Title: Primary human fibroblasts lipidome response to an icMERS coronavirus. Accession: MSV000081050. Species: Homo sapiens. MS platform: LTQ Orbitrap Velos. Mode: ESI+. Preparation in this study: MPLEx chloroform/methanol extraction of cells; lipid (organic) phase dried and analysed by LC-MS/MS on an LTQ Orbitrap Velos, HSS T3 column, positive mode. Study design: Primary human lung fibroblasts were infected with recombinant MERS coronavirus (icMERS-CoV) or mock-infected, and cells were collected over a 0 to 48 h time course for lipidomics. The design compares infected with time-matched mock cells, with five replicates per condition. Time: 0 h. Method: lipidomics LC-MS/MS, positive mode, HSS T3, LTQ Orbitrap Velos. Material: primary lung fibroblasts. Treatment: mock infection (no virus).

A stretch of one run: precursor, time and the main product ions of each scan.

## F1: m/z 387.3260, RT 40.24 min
[173.1653, 14] [201.0644, 100] [201.9867, 3] [203.1232, 5] [217.1707, 4] [219.1532, 7] [243.1528, 4] [341.2998, 3] [369.2028, 14] [370.3228, 5]

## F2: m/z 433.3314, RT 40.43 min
[85.0385, 61] [99.0263, 22] [127.0257, 99] [141.0645, 100] [148.9765, 10] [275.1540, 89] [289.1081, 86] [293.1485, 91] [307.1785, 58] [415.3672, 10]

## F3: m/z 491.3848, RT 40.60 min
[270.2368, 8] [403.4670, 10] [430.7911, 9] [431.4934, 39] [433.5159, 27] [434.4911, 9] [435.3402, 11] [455.6510, 12] [473.4883, 100] [474.4280, 21]

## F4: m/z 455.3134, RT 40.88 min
[211.2521, 26] [216.1620, 21] [315.2193, 100] [329.2422, 85] [395.3760, 59] [431.8552, 22] [437.4503, 100] [438.3795, 60] [446.3156, 33] [447.0002, 25]

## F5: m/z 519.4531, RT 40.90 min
[363.3624, 4] [364.3710, 10] [365.3930, 9] [406.3755, 73] [407.3630, 100] [447.5177, 7] [459.3866, 5] [501.4807, 21] [502.4639, 4] [504.5978, 18]

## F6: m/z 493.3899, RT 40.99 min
[123.1553, 6] [341.1253, 5] [433.4654, 19] [434.3403, 8] [435.3930, 8] [437.4055, 16] [451.4369, 7] [475.4369, 100] [476.4709, 7] [479.0674, 9]

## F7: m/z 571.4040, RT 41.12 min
[211.1450, 9] [307.2742, 10] [412.2725, 17] [417.4023, 11] [441.3648, 9] [454.4611, 10] [513.5066, 20] [553.5301, 100] [554.5562, 60] [563.0465, 20]

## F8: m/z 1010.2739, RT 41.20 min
[340.0238, 18] [636.4161, 100] [654.3987, 58] [655.3268, 7] [656.6385, 9] [675.6019, 7] [747.5423, 9] [891.8332, 9] [925.5487, 16] [993.4567, 11]

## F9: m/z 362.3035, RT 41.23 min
[136.9619, 100] [234.1190, 79] [323.8178, 99]

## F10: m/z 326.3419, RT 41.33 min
[71.0234, 47] [126.9614, 25] [174.9073, 30] [183.0904, 31] [197.1054, 21] [251.0601, 59] [266.1691, 48] [267.1572, 42] [284.1109, 35] [308.3117, 100]

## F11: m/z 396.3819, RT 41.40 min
[111.0837, 8] [128.8917, 18] [338.4062, 20] [378.4577, 100] [379.4211, 28]

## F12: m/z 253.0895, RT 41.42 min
[59.0620, 7] [137.1334, 9] [169.0623, 14] [191.1705, 8] [193.0749, 28] [195.1803, 31] [196.1502, 7] [207.2582, 33] [211.1625, 18] [235.2339, 100]

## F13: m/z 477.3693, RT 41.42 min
[91.9263, 9] [102.1275, 100] [425.9499, 11]

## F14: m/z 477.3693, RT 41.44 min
[102.1381, 9] [403.4704, 11] [417.4605, 20] [418.7363, 15] [419.4968, 14] [421.4709, 8] [431.4817, 8] [459.4918, 100] [460.4471, 26] [469.3376, 10]

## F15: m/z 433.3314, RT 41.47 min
[85.0521, 42] [99.0148, 18] [127.0109, 72] [141.0760, 75] [148.9418, 9] [167.0583, 2] [275.0833, 75] [289.0804, 100] [293.1660, 26] [307.1729, 31]

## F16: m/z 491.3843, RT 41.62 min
[329.3173, 11] [431.4816, 10] [433.4632, 9] [435.4576, 5] [446.5079, 5] [447.4672, 8] [455.4887, 8] [461.7086, 6] [473.5444, 100] [483.2896, 18]

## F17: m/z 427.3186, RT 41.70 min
[129.0195, 9] [185.0968, 16] [217.0035, 37] [269.1423, 100] [287.1985, 17] [307.3180, 18] [315.2604, 24] [391.4592, 8] [409.3958, 44] [410.3695, 39]

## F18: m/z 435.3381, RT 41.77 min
[127.0161, 73] [141.0880, 74] [142.1756, 58] [276.1249, 67] [277.1471, 80] [289.1956, 43] [290.1701, 56] [291.1175, 87] [377.3953, 43] [417.4935, 100]

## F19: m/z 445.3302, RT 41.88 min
[139.0143, 60] [141.0224, 22] [148.9269, 12] [287.0203, 15] [289.1482, 32] [305.1721, 10] [307.1688, 100] [340.9213, 11] [427.4384, 36] [429.2344, 95]

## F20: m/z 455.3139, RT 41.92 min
[171.0305, 2] [174.9989, 4] [315.1230, 25] [329.2624, 20] [330.2067, 4] [413.3183, 3] [436.6654, 9] [438.3816, 12] [446.7143, 3] [455.3168, 100]

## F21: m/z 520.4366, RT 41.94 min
[350.2823, 6] [433.3847, 10] [460.4100, 7] [462.3371, 7] [485.4429, 11] [492.8268, 6] [502.4974, 26] [503.4664, 100] [511.1656, 7] [512.1207, 8]

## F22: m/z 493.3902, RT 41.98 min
[273.1870, 18] [327.3821, 19] [349.3146, 72] [379.2950, 23] [408.7215, 46] [417.4413, 81] [433.5005, 100] [448.4834, 41] [457.5092, 40] [476.5472, 29]

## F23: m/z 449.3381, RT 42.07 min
[109.0434, 9] [122.9383, 14] [139.1225, 8] [148.9965, 6] [151.1508, 9] [375.4446, 7] [389.4707, 13] [393.2802, 7] [407.0113, 13] [431.4742, 100]

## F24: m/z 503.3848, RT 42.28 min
[151.0644, 19] [415.2921, 19] [418.1265, 17] [445.4750, 39] [446.5317, 20] [447.3873, 35] [477.9189, 17] [485.5723, 100] [486.4346, 60] [494.7727, 24]

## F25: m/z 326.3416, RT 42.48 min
[132.0092, 14] [183.0813, 21] [250.9774, 100] [265.9833, 33] [267.3004, 17] [284.2752, 23] [291.1691, 12] [308.2291, 38] [309.2486, 24] [319.1443, 10]

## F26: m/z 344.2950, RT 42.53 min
[106.1292, 9] [222.1769, 14] [231.0958, 15] [244.1595, 11] [274.2809, 9] [286.2807, 7] [301.3032, 13] [309.3471, 14] [326.3519, 60] [327.3304, 100]

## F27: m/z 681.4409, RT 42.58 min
[428.7741, 46] [513.4206, 38] [573.6183, 51] [618.1090, 36] [623.5950, 41] [625.6472, 47] [645.9669, 67] [647.5901, 38] [663.7693, 100] [664.4885, 54]

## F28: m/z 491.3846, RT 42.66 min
[389.4521, 11] [391.4207, 10] [431.4301, 36] [435.1427, 20] [446.2501, 35] [455.5283, 19] [473.0005, 15] [473.6944, 100] [474.5007, 10] [483.0540, 17]

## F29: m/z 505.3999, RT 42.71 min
[191.1554, 7] [420.7922, 6] [445.3891, 13] [447.3603, 16] [449.5278, 6] [463.5410, 7] [469.4299, 15] [487.5055, 100] [488.5092, 21] [496.8035, 10]

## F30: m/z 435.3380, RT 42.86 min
[85.1121, 23] [127.0494, 27] [141.0734, 31] [276.1892, 41] [277.2162, 42] [290.2000, 30] [291.2582, 50] [377.4444, 39] [417.4188, 100] [418.2628, 22]

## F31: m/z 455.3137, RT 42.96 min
[155.0728, 10] [315.1556, 34] [329.1797, 33] [353.4113, 11] [354.3869, 11] [381.3680, 14] [399.2940, 13] [413.2813, 14] [437.3826, 100] [438.3860, 65]

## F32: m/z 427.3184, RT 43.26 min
[129.0317, 10] [185.1503, 19] [217.0824, 8] [269.1691, 100] [287.2343, 23] [315.2924, 14] [325.2555, 8] [391.4610, 8] [409.4717, 28] [410.4660, 12]

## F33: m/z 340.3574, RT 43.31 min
[149.0614, 23] [152.0915, 34] [225.1803, 28] [235.9788, 33] [239.2323, 20] [266.2532, 23] [296.9813, 34] [305.3692, 46] [323.3695, 100] [331.2654, 22]

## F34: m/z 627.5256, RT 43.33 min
[203.2381, 4] [204.2126, 4] [269.3315, 6] [270.2158, 8] [271.2804, 4] [339.3408, 51] [340.3074, 100] [341.3062, 77] [569.6287, 5] [609.5010, 10]

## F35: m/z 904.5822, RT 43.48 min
[287.0885, 100] [555.8896, 16] [599.5778, 27] [626.6235, 14] [719.8913, 16] [722.8198, 21] [743.7386, 24] [810.5671, 18] [845.6891, 18] [887.8153, 37]

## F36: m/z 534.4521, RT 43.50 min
[362.1727, 11] [390.4708, 13] [449.4093, 14] [452.3002, 17] [477.4071, 14] [492.5250, 15] [499.3022, 15] [516.6731, 100] [517.6080, 49] [525.2988, 31]

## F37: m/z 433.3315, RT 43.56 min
[85.0270, 28] [99.0551, 14] [127.0388, 45] [141.0487, 59] [148.9615, 48] [275.0903, 100] [289.1022, 93] [293.1793, 18] [307.1911, 18] [415.4106, 6]

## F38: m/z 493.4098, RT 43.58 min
[437.3314, 12] [447.4561, 14] [448.4108, 100] [475.5345, 22]

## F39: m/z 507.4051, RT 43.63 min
[132.1298, 11] [183.0467, 7] [225.0358, 11] [235.1254, 9] [241.0268, 9] [448.5091, 8] [471.5237, 27] [475.6657, 9] [489.4486, 100] [490.2768, 12]

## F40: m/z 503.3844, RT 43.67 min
[192.0795, 5] [233.2056, 23] [234.2290, 12] [390.4130, 6] [391.4171, 12] [443.4615, 10] [445.4176, 19] [447.4540, 100] [485.4174, 52] [486.4712, 22]

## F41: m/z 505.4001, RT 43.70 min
[219.1301, 7] [265.2596, 5] [401.3626, 5] [431.3131, 7] [447.5103, 15] [449.3349, 5] [459.5090, 5] [486.8330, 8] [487.5872, 100] [488.5921, 8]

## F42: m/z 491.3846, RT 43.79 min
[165.1933, 8] [407.2646, 9] [431.3858, 29] [433.4455, 7] [445.6762, 10] [446.4622, 32] [447.4330, 11] [459.5194, 7] [473.5019, 100] [474.5257, 23]

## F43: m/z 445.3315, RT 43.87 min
[83.0872, 11] [99.1012, 11] [139.0397, 75] [141.0286, 47] [287.1589, 29] [289.1572, 65] [307.2448, 47] [399.4489, 10] [427.3932, 31] [429.0678, 100]

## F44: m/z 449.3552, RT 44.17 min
[85.0069, 40] [99.0405, 24] [141.0656, 100] [142.1020, 72] [290.1615, 55] [291.1692, 60] [307.2283, 20] [308.2104, 76] [309.2205, 91] [431.4711, 45]

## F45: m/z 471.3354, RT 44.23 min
[171.0743, 14] [270.3065, 34] [271.2692, 45] [329.2884, 36] [330.3596, 100] [331.3359, 48] [397.4526, 11] [409.4912, 10] [411.3627, 12] [415.4383, 9]

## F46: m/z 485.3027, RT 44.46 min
[209.1225, 28] [219.2651, 30] [370.3989, 47] [412.4062, 26] [425.2740, 100] [427.4599, 42] [449.4748, 62] [453.8458, 37] [466.4301, 39] [468.5412, 93]

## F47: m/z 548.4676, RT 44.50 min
[270.2123, 27] [488.4846, 18] [489.5089, 18] [492.9312, 17] [503.4463, 21] [506.8332, 17] [513.5797, 16] [530.5345, 100] [531.3261, 57] [539.9218, 23]

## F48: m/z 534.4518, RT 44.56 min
[199.2411, 20] [398.4203, 13] [447.4403, 25] [474.4945, 14] [475.2036, 11] [498.2841, 15] [515.6572, 10] [516.5150, 100] [517.4637, 76] [525.5964, 19]

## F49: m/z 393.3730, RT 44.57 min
[95.0853, 65] [97.1011, 40] [109.1012, 89] [111.1168, 37] [123.1170, 86] [137.1326, 100] [151.1483, 62] [183.1381, 48] [375.3619, 48] [393.3756, 60]

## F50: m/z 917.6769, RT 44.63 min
[469.3433, 59] [470.3576, 100] [471.4053, 56] [899.6536, 3]

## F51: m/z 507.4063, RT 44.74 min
[225.0352, 7] [243.0415, 10] [271.2177, 9] [447.4100, 20] [448.5240, 10] [451.5060, 6] [461.4563, 7] [489.5312, 100] [490.6780, 14] [498.9485, 9]

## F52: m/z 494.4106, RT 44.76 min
[117.1136, 26] [121.9571, 26] [273.9671, 27] [291.8331, 32] [346.6633, 28] [352.1430, 27] [398.4098, 26] [439.2034, 100] [457.0201, 30] [483.3628, 33]

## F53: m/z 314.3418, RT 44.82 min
[117.1225, 15] [187.1900, 21] [254.2603, 18] [257.2159, 18] [268.3150, 11] [272.2618, 22] [278.0396, 8] [282.3463, 7] [285.0618, 9] [297.2245, 100]

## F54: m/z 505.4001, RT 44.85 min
[323.2120, 6] [363.3982, 5] [401.0892, 6] [431.9409, 4] [446.2552, 20] [456.4151, 5] [486.0609, 9] [486.7072, 6] [487.5775, 100] [488.4848, 24]

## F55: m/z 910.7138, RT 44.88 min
[229.2024, 31] [285.0407, 30] [649.8884, 28] [650.7431, 100] [651.7469, 54] [786.6357, 38] [825.6081, 91] [826.6440, 76] [867.4929, 30] [892.8181, 44]

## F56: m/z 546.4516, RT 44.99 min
[346.1965, 11] [403.1990, 6] [447.4249, 77] [462.3773, 6] [466.2500, 7] [486.4348, 8] [501.2737, 5] [511.4797, 9] [528.4627, 64] [529.5262, 100]

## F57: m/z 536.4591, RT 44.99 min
[104.1067, 15] [149.0449, 42] [270.1709, 10] [281.0511, 100] [299.0620, 87] [341.0171, 17] [344.9766, 13] [359.0287, 13] [415.0359, 62] [536.4579, 12]

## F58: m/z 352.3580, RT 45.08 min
[212.1710, 19] [226.2078, 20] [254.2655, 19] [274.0711, 21] [282.3316, 33] [292.2921, 45] [295.3134, 19] [316.3236, 19] [334.3935, 100] [335.3536, 40]

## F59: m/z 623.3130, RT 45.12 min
[249.2346, 4] [267.3230, 50] [322.0768, 35] [371.2029, 3] [563.6322, 2] [565.4910, 3] [567.5005, 4] [603.9565, 3] [604.7869, 4] [606.2698, 100]

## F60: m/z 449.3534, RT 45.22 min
[101.9472, 14] [135.0411, 10] [149.0237, 100] [150.0267, 85] [151.0290, 31] [166.9613, 10] [175.1717, 13] [185.8230, 12] [215.9211, 11] [296.3393, 12]
